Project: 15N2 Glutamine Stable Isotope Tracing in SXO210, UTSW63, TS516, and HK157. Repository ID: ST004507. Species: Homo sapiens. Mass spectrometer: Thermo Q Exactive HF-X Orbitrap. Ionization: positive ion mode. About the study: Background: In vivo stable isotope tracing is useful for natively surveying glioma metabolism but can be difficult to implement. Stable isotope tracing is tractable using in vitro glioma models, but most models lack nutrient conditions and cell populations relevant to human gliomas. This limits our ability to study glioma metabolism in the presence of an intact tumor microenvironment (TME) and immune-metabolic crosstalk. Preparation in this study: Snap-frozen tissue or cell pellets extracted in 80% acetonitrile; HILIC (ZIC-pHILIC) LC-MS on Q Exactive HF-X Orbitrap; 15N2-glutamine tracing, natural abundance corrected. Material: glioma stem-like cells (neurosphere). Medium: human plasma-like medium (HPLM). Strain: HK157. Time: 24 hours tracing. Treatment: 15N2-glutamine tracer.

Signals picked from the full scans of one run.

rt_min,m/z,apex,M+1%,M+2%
1.08,224.835,1.6e5,-,-
1.10,781.593,3.5e5,-,-
1.10,676.545,2.9e5,-,-
1.10,797.624,2.9e5,-,-
1.10,272.258,2.8e5,-,-
1.10,191.143,2.6e5,-,-
1.10,573.374,2.2e5,-,-
1.10,240.232,2.1e5,-,-
1.10,779.576,2.1e5,-,-
1.10,113.059,2.0e5,-,-
1.10,121.101,2.0e5,-,-
1.10,764.519,1.8e5,-,-
1.10,172.169,1.7e5,-,-
1.10,866.660,1.6e5,-,-
1.10,300.859,1.5e5,-,-
1.10,733.609,1.4e5,-,-
1.10,90.091,1.3e5,-,-
1.12,243.183,3.3e5,-,-
1.12,398.399,3.3e5,-,-
1.12,370.367,3.2e5,35,-
1.12,224.838,3.0e5,-,-
1.12,366.740,2.5e5,-,-
1.12,183.078,2.5e5,-,-
1.12,795.573,2.0e5,-,-
1.12,163.132,2.0e5,-,-
1.12,550.628,1.9e5,-,-
1.12,730.593,1.8e5,-,-
1.12,756.587,1.4e5,-,-
1.12,737.578,1.4e5,-,-
1.12,250.177,1.2e5,-,-
1.12,147.080,1.0e5,-,-
1.12,261.133,9.7e4,-,-
1.13,335.253,2.9e5,-,-
1.13,136.112,2.8e5,-,-
1.13,426.357,1.5e5,-,-
1.13,115.075,1.1e5,-,-
1.13,729.561,8.9e4,-,-
1.13,135.117,8.2e4,-,-
1.13,487.295,7.0e4,-,-
1.13,77.575,6.9e4,-,-
1.15,342.336,2.1e5,-,-
1.15,169.122,9.2e4,-,-
1.17,332.279,3.3e5,-,-
1.17,358.367,3.3e5,-,-
1.17,706.582,1.6e5,-,-
1.17,292.275,1.4e5,-,-
1.17,789.546,7.1e4,-,-
1.19,97.065,2.1e5,-,-
1.19,328.320,1.7e5,-,-
1.19,78.173,1.5e5,-,-
1.19,814.558,1.2e5,-,-
1.19,83.061,1.2e5,-,-
1.19,251.185,1.1e5,-,-
1.19,93.057,1.0e5,-,-
1.19,424.342,6.6e4,-,-
1.19,414.215,6.2e4,-,-
1.21,356.352,3.5e5,-,-
1.21,172.133,2.2e5,-,-
1.21,99.044,1.1e5,-,-
1.21,398.326,1.1e5,-,-
1.21,700.527,1.0e5,-,-
1.21,523.358,1.0e5,-,-
1.21,812.670,9.9e4,-,-
1.21,839.563,8.4e4,-,-
1.21,90.055,6.8e4,-,-
1.23,290.277,1.4e5,-,-
1.23,290.281,9.2e4,-,-
1.25,216.195,5.4e4,-,-
1.27,246.152,3.3e5,-,-
1.27,523.245,2.0e5,-,-
1.27,84.509,1.9e5,-,-
1.27,193.143,1.2e5,-,-
1.27,123.080,1.2e5,-,-
1.27,136.021,1.2e5,-,-
1.27,318.300,1.1e5,-,-
1.27,152.128,1.0e5,-,-
1.27,81.045,9.6e4,-,-
1.27,127.075,5.8e4,-,-
1.27,77.620,4.7e4,-,-
1.29,482.235,3.8e5,-,-
1.29,388.393,2.5e5,-,-
1.29,157.083,1.4e5,-,-
1.29,400.342,1.4e5,-,-
1.29,334.295,1.3e5,-,-
1.29,815.562,8.3e4,-,-
1.29,89.060,8.2e4,-,-
1.29,72.566,7.2e4,-,-
1.29,302.305,6.5e4,-,-
1.29,744.493,6.1e4,-,-
1.31,432.280,1.6e5,-,-
1.31,332.443,1.4e5,-,-
1.31,316.265,1.2e5,-,-
1.31,131.118,1.1e5,-,-
1.31,165.112,1.1e5,-,-
1.31,360.488,6.5e4,-,-
1.33,230.247,2.3e5,-,-
1.33,290.177,1.4e5,-,-
1.33,360.235,1.1e5,-,-
1.33,108.081,9.7e4,-,-
1.33,838.560,9.2e4,-,-
